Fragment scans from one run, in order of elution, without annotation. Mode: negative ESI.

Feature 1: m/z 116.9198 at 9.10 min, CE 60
(99.924, 999)
(100.925, 117)

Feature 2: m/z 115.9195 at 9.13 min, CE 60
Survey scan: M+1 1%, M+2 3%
(99.924, 999)
(100.925, 37)
(115.919, 122)

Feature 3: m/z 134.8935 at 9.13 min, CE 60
(99.924, 999)
(100.925, 112)
(134.894, 427)

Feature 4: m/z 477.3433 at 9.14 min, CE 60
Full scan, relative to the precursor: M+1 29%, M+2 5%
(118.147, 877)
(123.949, 853)
(261.276, 999)
(382.323, 897)

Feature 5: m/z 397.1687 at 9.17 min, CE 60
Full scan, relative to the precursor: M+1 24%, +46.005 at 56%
(66.025, 37)
(99.924, 999)
(115.920, 102)
(116.927, 812)
(138.868, 38)
(168.986, 37)
(193.072, 47)
(320.691, 42)

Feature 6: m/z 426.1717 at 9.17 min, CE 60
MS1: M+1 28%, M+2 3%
(53.180, 127)
(57.230, 145)
(60.998, 118)
(92.343, 637)
(99.924, 999)
(120.328, 157)
(140.316, 140)
(353.409, 164)
(421.642, 164)

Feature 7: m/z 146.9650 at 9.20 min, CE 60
(61.987, 999)

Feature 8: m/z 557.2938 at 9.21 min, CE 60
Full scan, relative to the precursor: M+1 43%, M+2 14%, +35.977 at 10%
(61.987, 21)
(67.964, 23)
(99.924, 329)
(100.932, 251)
(115.919, 999)
(116.920, 35)
(116.927, 28)
(222.104, 26)
(377.388, 31)
(503.260, 28)

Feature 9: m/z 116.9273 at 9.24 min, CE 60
(99.924, 999)
(100.925, 123)
(116.927, 126)

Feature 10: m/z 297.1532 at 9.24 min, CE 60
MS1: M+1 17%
(79.956, 97)
(119.049, 327)
(183.011, 999)
(240.994, 44)

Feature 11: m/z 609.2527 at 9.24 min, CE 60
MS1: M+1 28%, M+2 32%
(55.329, 133)
(61.987, 161)
(87.435, 143)
(92.343, 999)
(123.775, 181)
(166.667, 202)
(178.011, 151)
(196.710, 138)
(232.835, 155)

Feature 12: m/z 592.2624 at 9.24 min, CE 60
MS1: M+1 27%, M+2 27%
(51.938, 530)
(83.896, 570)
(99.925, 999)
(127.077, 658)
(130.971, 680)
(226.746, 748)
(399.770, 801)

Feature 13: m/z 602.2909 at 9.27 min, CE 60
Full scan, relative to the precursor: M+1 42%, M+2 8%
(53.944, 638)
(61.916, 623)
(84.986, 719)
(143.834, 815)
(150.911, 797)
(173.818, 734)
(214.863, 888)
(218.057, 832)
(239.998, 821)
(377.278, 999)
(409.059, 839)
(411.263, 836)

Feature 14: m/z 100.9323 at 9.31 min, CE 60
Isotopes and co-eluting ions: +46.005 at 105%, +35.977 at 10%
(99.924, 999)
(100.925, 91)
(100.932, 65)
(100.960, 14)

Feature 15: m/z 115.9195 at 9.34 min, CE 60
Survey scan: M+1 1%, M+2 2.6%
(99.924, 999)
(100.925, 43)
(115.919, 124)

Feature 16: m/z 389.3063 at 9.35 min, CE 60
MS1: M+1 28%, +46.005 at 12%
(129.080, 811)
(199.090, 739)
(246.044, 879)
(289.862, 999)
(331.759, 831)

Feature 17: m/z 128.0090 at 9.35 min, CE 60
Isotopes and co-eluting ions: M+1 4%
(50.484, 613)
(53.782, 590)
(56.932, 590)
(67.117, 726)
(68.234, 726)
(82.170, 815)
(83.634, 652)
(92.343, 999)
(98.434, 788)

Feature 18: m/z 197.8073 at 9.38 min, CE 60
(61.987, 824)
(99.924, 104)
(109.870, 104)
(156.078, 95)
(160.841, 378)
(162.838, 999)

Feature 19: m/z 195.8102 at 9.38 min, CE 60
(54.214, 83)
(70.161, 89)
(74.494, 93)
(152.057, 96)
(160.841, 999)

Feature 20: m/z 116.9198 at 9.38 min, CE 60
(99.924, 999)
(100.924, 120)

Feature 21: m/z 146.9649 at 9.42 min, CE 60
(61.987, 999)
(87.924, 26)

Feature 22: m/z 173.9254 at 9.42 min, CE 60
(50.866, 91)
(52.595, 104)
(53.180, 103)
(54.732, 95)
(55.804, 116)
(56.721, 92)
(60.072, 124)
(73.710, 106)
(99.924, 999)
(104.433, 110)
(116.927, 179)

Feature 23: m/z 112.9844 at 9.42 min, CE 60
(50.669, 24)
(67.657, 23)
(74.719, 24)
(97.753, 24)
(97.930, 999)

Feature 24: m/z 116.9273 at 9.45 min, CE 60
(99.924, 999)
(100.924, 124)
(116.927, 130)

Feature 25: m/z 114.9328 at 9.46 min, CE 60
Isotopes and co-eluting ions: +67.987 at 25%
(97.930, 80)
(99.924, 999)
(114.933, 20)

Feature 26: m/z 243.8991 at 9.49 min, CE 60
(61.987, 999)
(99.924, 25)

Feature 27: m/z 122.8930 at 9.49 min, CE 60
(51.131, 519)
(61.987, 682)
(77.962, 566)
(92.341, 999)
(97.961, 699)

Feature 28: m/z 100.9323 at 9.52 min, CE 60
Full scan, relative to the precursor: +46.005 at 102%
(99.924, 999)
(100.925, 84)
(100.932, 57)
(100.960, 25)

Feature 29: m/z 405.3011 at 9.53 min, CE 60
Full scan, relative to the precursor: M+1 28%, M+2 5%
(81.033, 999)
(93.091, 557)
(99.924, 786)
(291.188, 537)
(402.148, 517)
(405.301, 607)

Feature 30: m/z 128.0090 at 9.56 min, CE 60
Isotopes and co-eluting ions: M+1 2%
(53.972, 181)
(64.062, 209)
(79.514, 269)
(92.342, 999)

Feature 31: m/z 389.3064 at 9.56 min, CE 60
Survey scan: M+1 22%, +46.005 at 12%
(93.021, 750)
(174.195, 769)
(179.786, 840)
(227.152, 885)
(306.259, 999)
(309.066, 907)

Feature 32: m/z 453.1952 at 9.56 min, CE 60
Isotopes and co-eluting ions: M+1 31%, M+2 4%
(71.012, 124)
(78.958, 28)
(99.924, 999)
(100.925, 51)
(100.932, 205)
(106.867, 26)
(115.919, 676)
(116.927, 460)
(399.167, 20)

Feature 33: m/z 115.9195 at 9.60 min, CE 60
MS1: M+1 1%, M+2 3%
(99.924, 999)
(100.924, 55)
(115.919, 138)

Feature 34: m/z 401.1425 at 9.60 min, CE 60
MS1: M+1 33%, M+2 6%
(61.987, 38)
(99.924, 999)
(100.925, 41)
(100.932, 29)
(115.920, 122)
(116.927, 322)
(117.927, 31)
(207.898, 23)
(388.885, 27)
(393.088, 26)

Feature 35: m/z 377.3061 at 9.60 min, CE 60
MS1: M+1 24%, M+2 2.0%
(51.000, 567)
(61.987, 999)
(238.183, 780)
(377.304, 719)

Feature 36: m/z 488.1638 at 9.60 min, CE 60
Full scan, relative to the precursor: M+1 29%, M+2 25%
(57.967, 127)
(61.987, 133)
(79.870, 149)
(89.054, 160)
(99.924, 999)
(193.087, 175)

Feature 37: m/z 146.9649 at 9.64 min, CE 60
(61.987, 999)

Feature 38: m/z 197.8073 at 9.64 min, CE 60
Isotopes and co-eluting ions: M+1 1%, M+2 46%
(61.987, 947)
(67.069, 119)
(160.841, 175)
(162.838, 999)

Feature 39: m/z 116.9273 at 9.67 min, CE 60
(99.924, 999)
(100.924, 137)
(116.927, 127)

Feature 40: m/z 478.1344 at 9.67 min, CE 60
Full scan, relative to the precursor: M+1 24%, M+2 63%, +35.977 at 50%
(58.938, 769)
(70.918, 870)
(99.924, 886)
(103.916, 884)
(336.337, 999)

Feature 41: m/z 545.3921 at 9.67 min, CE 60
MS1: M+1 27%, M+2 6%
(61.987, 999)

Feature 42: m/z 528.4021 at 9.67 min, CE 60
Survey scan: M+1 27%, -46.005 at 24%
(51.951, 662)
(109.961, 806)
(115.106, 877)
(119.906, 890)
(404.153, 999)
(460.446, 897)

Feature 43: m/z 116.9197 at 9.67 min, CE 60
(99.924, 999)
(100.925, 134)

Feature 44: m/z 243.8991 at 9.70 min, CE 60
(61.987, 999)
(81.181, 20)
(92.339, 28)
(92.344, 47)
(99.924, 24)
(221.961, 24)

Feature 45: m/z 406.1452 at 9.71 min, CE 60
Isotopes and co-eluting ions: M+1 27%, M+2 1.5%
(89.065, 53)
(99.924, 999)
(179.903, 55)
(190.044, 53)

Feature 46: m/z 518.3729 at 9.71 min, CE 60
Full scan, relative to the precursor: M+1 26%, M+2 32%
(50.622, 145)
(56.761, 155)
(59.510, 143)
(63.482, 132)
(70.341, 155)
(70.952, 146)
(73.151, 140)
(76.898, 185)
(80.115, 155)
(92.344, 999)
(117.662, 175)
(298.534, 180)
(393.643, 168)

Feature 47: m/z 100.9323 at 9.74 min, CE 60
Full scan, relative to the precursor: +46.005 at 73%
(99.924, 999)
(100.925, 89)
(100.932, 62)
(100.960, 23)

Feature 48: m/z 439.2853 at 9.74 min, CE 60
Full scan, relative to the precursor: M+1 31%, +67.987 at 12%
(90.990, 460)
(121.064, 779)
(149.060, 999)
(394.354, 502)

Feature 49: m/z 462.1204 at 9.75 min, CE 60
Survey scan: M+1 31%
(51.898, 84)
(85.096, 98)
(90.969, 120)
(99.924, 999)
(115.919, 148)
(116.927, 716)
(183.854, 103)
(226.178, 127)
(312.710, 130)
(316.297, 116)

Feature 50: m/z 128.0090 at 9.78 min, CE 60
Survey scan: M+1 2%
(51.584, 361)
(75.369, 482)
(88.355, 446)
(92.340, 595)
(92.345, 999)
(128.009, 559)

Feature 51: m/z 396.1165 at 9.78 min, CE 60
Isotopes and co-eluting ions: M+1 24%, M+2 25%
(56.020, 333)
(81.107, 491)
(99.925, 964)
(118.898, 999)

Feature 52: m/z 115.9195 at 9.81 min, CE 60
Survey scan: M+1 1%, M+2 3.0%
(99.924, 999)
(100.925, 51)
(115.919, 140)

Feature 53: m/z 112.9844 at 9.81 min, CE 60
(92.340, 70)
(97.930, 999)

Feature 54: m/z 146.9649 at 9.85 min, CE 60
(61.987, 999)
(87.924, 21)

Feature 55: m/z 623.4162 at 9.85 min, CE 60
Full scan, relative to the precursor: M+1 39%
(61.928, 764)
(83.887, 686)
(119.951, 752)
(149.061, 833)
(215.132, 999)
(410.853, 813)

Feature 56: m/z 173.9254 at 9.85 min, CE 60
(51.933, 97)
(61.987, 111)
(70.047, 84)
(99.925, 999)
(101.130, 87)
(104.110, 113)
(116.927, 171)

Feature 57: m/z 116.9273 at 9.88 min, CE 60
(99.924, 999)
(100.924, 147)
(116.927, 110)

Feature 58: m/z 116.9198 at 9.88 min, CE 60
(99.924, 999)
(100.924, 140)

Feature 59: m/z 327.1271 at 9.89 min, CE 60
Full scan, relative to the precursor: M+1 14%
(88.039, 32)
(99.924, 901)
(100.932, 41)
(115.920, 222)
(116.883, 31)
(116.927, 999)
(117.928, 34)
(139.996, 29)
(277.068, 28)
(288.335, 29)

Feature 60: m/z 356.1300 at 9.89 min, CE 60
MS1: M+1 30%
(61.987, 60)
(91.914, 54)
(99.924, 999)
(100.924, 64)
(107.956, 46)
(257.917, 55)
(284.893, 47)

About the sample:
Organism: Rattus norvegicus
MS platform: Thermo Q Exactive Orbitrap
This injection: time: 2 weeks; health: CCl4-induced liver fibrosis; treatment: normal saline (CCl4 model control); material: feces; sample source: normal saline; chromatography: Reversed phase; ACQUITY UPLC HSS T3 (100 x 2.1mm, 1.8um)
Dataset: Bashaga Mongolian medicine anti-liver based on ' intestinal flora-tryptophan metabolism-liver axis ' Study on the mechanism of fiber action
